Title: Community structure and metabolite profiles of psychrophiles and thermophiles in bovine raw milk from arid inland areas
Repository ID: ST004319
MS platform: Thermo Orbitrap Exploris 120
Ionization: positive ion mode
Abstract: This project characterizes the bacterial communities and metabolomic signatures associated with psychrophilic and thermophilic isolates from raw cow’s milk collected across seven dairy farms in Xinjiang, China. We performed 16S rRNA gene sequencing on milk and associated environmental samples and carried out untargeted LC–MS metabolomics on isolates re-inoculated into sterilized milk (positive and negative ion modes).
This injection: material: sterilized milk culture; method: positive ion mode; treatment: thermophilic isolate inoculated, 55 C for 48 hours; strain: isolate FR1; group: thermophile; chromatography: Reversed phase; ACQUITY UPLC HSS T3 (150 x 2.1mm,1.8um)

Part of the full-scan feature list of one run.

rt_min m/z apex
4.76 209.154 1.2e5
4.76 257.223 1.8e5
4.76 445.094 1.0e5
4.77 202.217 3.7e5
4.77 336.182 1.0e5
4.77 290.270 4.4e5
4.77 232.191 1.2e5
4.78 702.444 1.0e5
4.79 288.218 1.4e5
4.79 200.165 3.3e5
4.79 216.197 2.9e5
4.79 251.734 2.3e5
4.80 262.217 1.2e5
4.81 222.147 1.0e5
4.82 225.132 1.4e5
4.83 244.228 1.7e5
4.83 667.952 1.1e5
4.83 356.117 1.1e5
4.83 304.286 1.0e5
4.84 560.402 2.1e5
4.84 384.297 1.2e5
4.84 389.253 1.4e5
4.84 367.270 1.4e5
4.85 408.245 6.3e5
4.85 604.429 2.2e5
4.85 648.455 2.1e5
4.85 516.376 1.9e5
4.85 692.481 1.8e5
4.85 472.349 1.5e5
4.86 421.297 1.6e5
4.86 443.310 1.7e5
4.86 736.507 1.5e5
4.86 125.096 1.3e5
4.87 628.409 3.2e5
4.87 329.169 2.8e5
4.87 269.137 1.6e5
4.87 465.323 1.4e5
4.87 487.337 1.3e5
4.88 334.239 4.1e5
4.88 334.156 1.7e5
4.88 509.350 1.0e5
4.89 336.255 1.3e5
4.90 219.175 3.2e5
4.90 398.163 5.7e5
4.90 420.145 2.2e5
4.91 322.192 1.3e5
4.91 346.333 1.2e5
4.93 415.173 6.8e5
4.93 437.155 5.3e5
4.93 397.162 2.7e5
4.93 662.394 2.3e5
4.93 380.113 1.2e5
4.93 380.263 2.2e5
4.93 472.121 2.2e5
4.93 431.095 1.3e5
4.93 358.131 1.2e5
4.94 198.186 1.4e5
4.94 252.216 1.2e5
4.95 377.820 3.8e5
4.95 180.175 1.4e5
4.95 186.186 1.1e5
4.97 140.069 1.4e5
4.97 304.286 1.0e5
4.98 397.179 1.7e5
4.99 359.328 1.2e5
5.00 339.172 1.4e5
5.01 472.331 1.8e5
5.01 494.345 1.4e5
5.01 340.171 1.1e5
5.02 516.358 1.2e5
5.03 428.305 1.6e5
5.03 207.142 1.2e5
5.03 450.318 1.8e5
5.04 408.245 1.1e5
5.05 447.090 5.5e5
5.05 230.212 4.7e5
5.05 447.067 1.9e5
5.05 706.497 1.5e5
5.05 662.470 1.4e5
5.05 114.066 1.2e5
5.05 750.523 1.1e5
5.05 333.099 4.3e5
5.05 692.172 3.0e5
5.05 328.144 2.6e5
5.05 697.127 1.7e5
5.05 423.066 1.7e5
5.05 390.091 1.3e5
5.06 407.245 1.6e5
5.06 618.444 1.2e5
5.07 222.113 2.1e5
5.07 406.354 1.6e5
5.07 179.144 1.3e5
5.07 307.141 1.1e5
5.07 214.181 5.8e5
5.08 219.175 7.1e5
5.08 350.270 4.3e5
5.08 216.160 1.5e5
5.10 236.163 4.1e5
5.10 251.201 3.6e5
5.10 269.212 2.0e5
5.11 235.131 1.3e5
5.11 195.139 1.2e5
5.13 442.339 2.1e5
5.13 329.170 2.3e5
5.13 447.294 1.1e5
5.14 330.168 1.7e5
5.14 226.254 1.6e5
5.14 113.964 7.6e5
5.14 429.188 5.8e5
5.14 285.291 4.6e5
5.14 301.286 2.3e5
5.14 330.280 1.7e5
5.14 296.257 1.1e5
5.15 451.170 2.6e5
5.15 411.178 2.2e5
5.15 337.200 1.0e5
5.15 299.111 2.1e5
5.15 589.405 1.2e5
5.16 334.296 2.9e5
5.16 416.241 1.2e5
5.16 340.283 6.8e5
5.16 195.066 2.9e5
5.16 373.307 1.0e5
5.17 417.240 1.0e5
5.17 384.310 2.0e5
5.17 545.378 1.8e5
5.17 523.366 1.6e5
5.17 406.354 2.4e5
5.17 501.352 1.7e5
5.17 567.392 1.1e5
5.17 240.197 1.1e5
5.18 384.255 2.1e5
5.19 113.964 7.1e5
5.19 582.328 2.0e5
5.19 503.830 1.6e5
5.19 501.854 1.2e5
5.19 560.346 7.3e5
5.19 118.087 5.3e5
5.19 186.222 2.7e5
5.19 479.339 2.2e5
5.19 109.023 2.2e5
5.19 224.092 2.1e5
5.19 525.843 1.0e5
5.19 360.233 1.0e5
5.20 266.140 2.2e5
5.20 459.804 1.3e5
5.20 288.274 2.4e5
5.20 481.817 1.4e5
5.20 357.218 1.4e5
5.21 102.034 3.1e5
5.21 494.407 2.8e5
5.21 435.313 1.8e5
5.21 288.256 1.7e5
5.21 163.112 1.4e5
5.21 450.380 1.4e5
5.21 415.778 1.0e5
5.21 538.433 3.0e5
5.21 457.326 1.8e5
5.21 426.800 1.1e5
5.22 112.019 4.6e5
5.22 626.486 2.9e5
5.22 582.459 2.8e5
5.22 758.566 1.6e5
5.22 670.512 2.2e5
5.22 288.176 1.5e5
5.22 437.790 1.4e5
5.22 384.297 1.0e5
5.23 714.542 1.5e5
5.23 261.559 1.1e5
5.23 413.300 1.0e5
5.23 254.249 1.1e5
5.24 391.836 1.8e5
5.24 300.124 1.1e5
5.24 313.091 2.0e5
5.24 213.147 1.1e5
5.25 346.333 2.2e5
5.26 279.179 3.2e5
5.26 343.297 5.9e5
5.27 362.328 2.4e5
5.27 200.238 3.2e5
5.27 323.243 1.7e5
5.27 591.428 1.7e5
5.27 583.560 1.6e5
5.27 302.197 1.6e5
5.27 332.297 1.3e5
5.27 650.808 1.2e5
5.27 280.163 1.1e5
5.28 569.415 2.2e5
5.28 494.406 1.8e5
5.28 549.879 1.2e5
5.28 172.170 1.1e5
5.28 613.441 1.1e5
5.28 261.111 3.6e5
5.28 525.389 3.3e5
5.28 527.867 1.9e5
5.28 463.844 1.4e5
5.28 118.528 1.2e5
5.29 547.402 2.9e5
5.29 450.380 2.9e5
5.29 406.354 2.6e5
5.29 505.853 2.6e5
5.29 483.840 1.6e5
5.29 485.857 1.4e5
5.29 419.818 1.1e5
5.29 571.893 1.1e5
5.29 503.376 3.5e5
5.29 481.362 3.0e5
5.29 540.221 2.0e5
5.29 459.349 1.8e5
5.29 437.336 1.3e5
5.30 441.831 1.5e5
5.30 461.827 1.5e5
5.30 724.559 1.2e5
5.30 293.173 1.0e5
5.31 256.264 6.2e5
5.31 596.413 1.2e5
5.31 812.612 1.1e5
5.31 680.532 1.0e5
5.31 210.186 4.4e5
5.31 768.586 1.1e5
5.32 172.957 1.3e5
5.32 110.522 3.1e5
5.32 574.400 1.6e5
5.32 430.654 1.0e5
5.32 223.097 7.6e5
5.32 113.964 6.7e5
5.32 554.864 1.2e5
5.32 108.023 1.0e5
5.33 310.272 7.6e5
5.33 583.559 3.1e5
5.33 605.542 2.1e5
5.33 119.014 2.2e5
5.33 416.240 1.5e5
5.33 270.280 1.5e5
5.33 167.107 1.4e5
5.33 354.933 1.3e5
5.34 203.180 4.5e5
5.34 552.386 1.6e5
5.34 323.493 1.6e5
5.34 367.081 1.5e5
5.34 340.143 1.5e5
5.34 384.291 1.4e5
5.34 459.090 1.3e5
5.34 112.520 1.2e5
5.34 362.126 1.1e5
5.34 576.877 1.0e5
5.34 286.275 4.8e5
5.34 221.191 4.5e5
5.34 532.851 1.4e5
5.34 199.181 1.0e5
5.35 354.299 3.3e5
5.35 530.373 1.5e5
5.35 239.201 1.1e5
5.35 508.360 1.8e5
5.35 345.099 1.1e5
5.35 592.480 1.1e5
5.35 302.306 1.1e5
5.35 417.240 1.0e5
5.36 229.181 3.7e5
5.36 109.101 1.5e5
5.36 847.701 1.4e5
5.36 218.955 1.3e5
5.36 406.238 1.1e5
5.36 636.506 1.1e5
5.36 317.075 3.5e5
5.36 415.173 1.6e5
5.36 548.453 1.4e5
5.36 260.004 1.3e5
5.36 537.363 1.1e5
5.36 369.600 1.1e5
5.36 220.952 1.0e5
5.37 268.189 1.7e5
5.37 504.427 1.5e5
5.37 340.122 1.2e5
5.37 207.175 1.2e5
5.37 469.181 1.1e5
5.37 339.374 1.1e5
5.37 286.202 3.1e5
5.37 245.175 1.4e5
5.37 273.255 1.3e5
5.37 488.825 1.3e5
5.38 387.323 3.5e5
5.38 500.381 2.0e5
5.38 486.347 1.6e5
5.38 135.081 1.6e5
5.38 464.334 1.2e5
5.38 510.838 1.1e5
5.38 107.049 1.1e5
5.38 200.238 2.0e5
5.38 350.937 1.2e5
5.39 505.336 1.0e5
5.40 272.259 2.6e5
5.40 362.328 1.5e5
5.40 957.581 1.3e5
5.41 479.294 2.9e5
5.41 301.076 4.8e5
5.41 503.889 2.7e5
5.41 254.212 2.2e5
5.41 272.223 1.9e5
5.42 195.102 1.4e5
5.42 240.197 1.2e5
5.42 286.275 7.2e5
5.42 258.280 3.0e5
5.42 262.179 2.2e5
5.42 192.139 1.3e5
5.43 364.268 7.4e5
5.43 221.191 5.6e5
5.43 203.180 4.8e5
5.43 320.187 1.1e5
5.44 509.277 1.3e5
5.44 218.955 1.6e5
5.44 346.333 3.8e5
5.44 220.952 1.2e5
5.45 530.392 1.0e5
5.45 330.301 2.0e5
5.45 554.236 1.8e5
5.46 576.218 1.0e5
5.47 486.365 1.2e5
5.48 223.064 6.1e5
5.49 327.143 3.3e5
5.49 305.160 2.0e5
5.49 413.339 2.2e5
5.50 140.069 2.0e5
5.50 401.297 1.5e5
5.51 391.211 1.7e5
5.51 237.186 1.4e5
5.52 442.339 1.2e5
5.52 318.301 5.8e5
5.52 286.311 2.0e5
5.52 401.338 1.3e5
5.52 213.186 1.2e5
5.52 537.382 1.0e5
5.53 111.519 6.5e5
5.54 346.333 5.6e5
5.54 327.106 1.0e5
5.55 374.272 1.6e5
5.55 390.359 1.6e5
5.56 493.355 1.0e5
5.57 225.149 4.1e5
5.57 316.287 3.2e5
5.57 403.295 1.5e5
5.57 483.197 1.0e5
5.57 319.059 2.0e5
5.58 277.179 1.4e5
5.58 242.285 1.2e5
5.58 297.077 2.9e5
5.58 279.233 1.4e5
5.58 847.501 1.3e5
5.59 438.139 6.5e5
5.59 433.183 5.6e5
5.59 221.191 3.7e5
5.59 214.254 1.4e5
5.60 203.180 7.1e5
5.60 461.215 2.5e5
5.60 403.140 1.8e5
5.60 297.168 1.1e5
5.60 300.291 1.6e5
5.61 219.175 3.9e5
5.61 237.186 3.9e5
5.62 264.194 1.6e5
5.63 112.018 7.2e5
5.63 558.423 1.7e5
5.63 201.164 1.3e5
5.63 344.281 1.2e5
5.63 249.207 1.1e5
5.63 516.855 1.1e5
5.63 242.212 2.6e5
5.63 343.211 1.3e5
5.64 100.011 6.1e5
5.64 271.189 2.9e5
5.64 676.488 1.3e5
5.64 634.919 1.1e5
5.64 316.346 6.8e5
5.64 316.303 5.3e5
5.64 360.349 5.2e5
5.64 316.353 2.4e5
5.64 130.522 1.3e5
5.64 508.862 1.3e5
5.65 319.331 1.8e5
5.65 847.301 1.2e5
5.65 280.163 1.2e5
5.65 532.851 1.1e5
5.65 110.009 1.0e5
5.66 157.989 2.6e5
5.66 632.462 1.5e5
5.66 235.170 1.3e5
5.66 530.373 1.2e5
5.67 486.347 2.3e5
5.67 185.984 1.9e5
5.67 139.988 1.7e5
5.67 217.159 1.1e5
5.67 415.213 4.9e5
5.67 460.271 2.0e5
5.67 508.360 1.5e5
5.68 172.170 4.4e5
5.68 100.510 2.7e5
5.68 488.825 1.2e5
5.69 357.218 4.7e5
5.69 588.436 2.0e5
5.69 669.458 1.1e5
